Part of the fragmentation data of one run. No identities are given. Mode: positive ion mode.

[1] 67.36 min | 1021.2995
439.2783 232
524.7021 311
576.8388 220
599.7480 204
612.7596 229
630.0832 220
631.5845 208
660.6174 248
738.6468 210
746.6050 245
852.7433 319
878.7075 999
923.1028 287
934.5381 248
937.9094 249
960.9046 524
961.7068 545
962.7756 779
990.7827 260
1002.8729 858
1003.9173 883
1004.6011 277

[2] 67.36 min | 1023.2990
342.3566 231
452.5276 185
561.9359 186
633.6585 256
658.8098 270
739.5933 197
740.4791 332
785.0740 190
799.0043 246
881.7463 240
908.0093 235
910.7656 249
962.0475 558
978.2175 233
986.2460 205
987.9460 378
991.8487 349
995.5283 360
1004.9572 393
1006.1514 999
1006.8108 547
1016.7370 472

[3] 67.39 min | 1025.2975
384.4669 235
563.7015 137
616.7580 197
769.5807 319
783.7054 208
820.1279 161
838.0909 326
936.9635 387
938.0192 409
964.2701 154
965.1696 156
965.9457 285
979.4512 158
982.8080 288
989.9357 211
993.8529 194
994.9100 230
996.1062 133
1007.0862 999
1007.9460 285
1011.0190 162
1016.5461 338

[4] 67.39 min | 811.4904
184.0029 64
292.2748 35
339.9384 228
340.9319 111
342.0729 105
417.4193 522
418.4821 430
419.4345 448
435.4502 999
436.4518 843
437.4531 901
627.5493 99
628.5937 50
630.7374 64
750.6395 50
751.5774 652
752.5609 386
767.6317 120
768.7140 48
792.6951 126
793.7604 236
794.4703 301

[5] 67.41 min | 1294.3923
356.1798 311
461.4331 303
577.5947 569
646.2026 279
656.0082 493
667.6099 401
682.6707 416
684.5038 256
734.2913 345
998.8102 480
1071.0066 260
1072.1478 440
1092.9933 499
1134.0027 626
1136.3851 402
1175.2844 423
1207.1226 999
1234.2949 617
1241.8019 361
1259.3937 658
1276.3105 492
1278.8890 246

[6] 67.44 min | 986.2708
281.0200 483
281.9980 430
282.9974 763
284.0050 336
285.0087 256
343.0100 387
355.0536 217
356.0665 278
357.0934 536
358.0742 317
359.0817 293
429.1283 275
430.1071 390
431.1126 999
432.1139 762
433.1046 749
434.1026 227
504.1744 240
505.1613 606
506.1334 535
507.1385 695
508.1245 302

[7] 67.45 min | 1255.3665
1204.6638 51
1206.2003 999

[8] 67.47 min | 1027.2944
466.3315 118
493.5408 204
578.7117 172
590.4006 153
591.5677 90
656.2323 103
756.1597 380
805.0244 122
825.9601 95
914.2370 103
930.3456 128
938.5429 151
939.1567 165
965.2599 94
966.6230 91
967.7318 225
977.1177 209
978.2209 999
980.5291 156
993.0795 158
1008.8239 733
1010.0132 525

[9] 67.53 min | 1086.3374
207.0678 43
221.0836 32
223.0634 52
237.0789 999
238.0793 228
239.0753 141
311.0961 43

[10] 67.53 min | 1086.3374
236.9663 999
237.9692 260
239.0155 194
281.0464 56
311.0576 211
312.0569 106
313.0437 53
340.9889 65
355.0439 153
356.1249 59
371.1624 86
385.1007 75
429.1630 50
445.2060 49
461.1854 55
504.3298 139
609.2828 108
683.3479 56
979.1347 75
998.0859 59
1067.9535 59
1068.9176 104

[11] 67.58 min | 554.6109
283.3191 17
296.3316 326
297.3346 441
298.3381 57
300.3263 37
301.3295 48
535.6016 210
536.6041 62
554.6142 999

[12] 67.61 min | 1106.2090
296.3312 52
297.3344 40
552.6083 553
553.6110 999
554.6138 512
555.6158 58

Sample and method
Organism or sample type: Homo sapiens
Acquired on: LTQ Orbitrap Velos
This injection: material: Calu-3 2B4 cells; treatment: MERS-CoV expressing RFP infection; time: 12 hours; method: lipidomics, positive mode
Study: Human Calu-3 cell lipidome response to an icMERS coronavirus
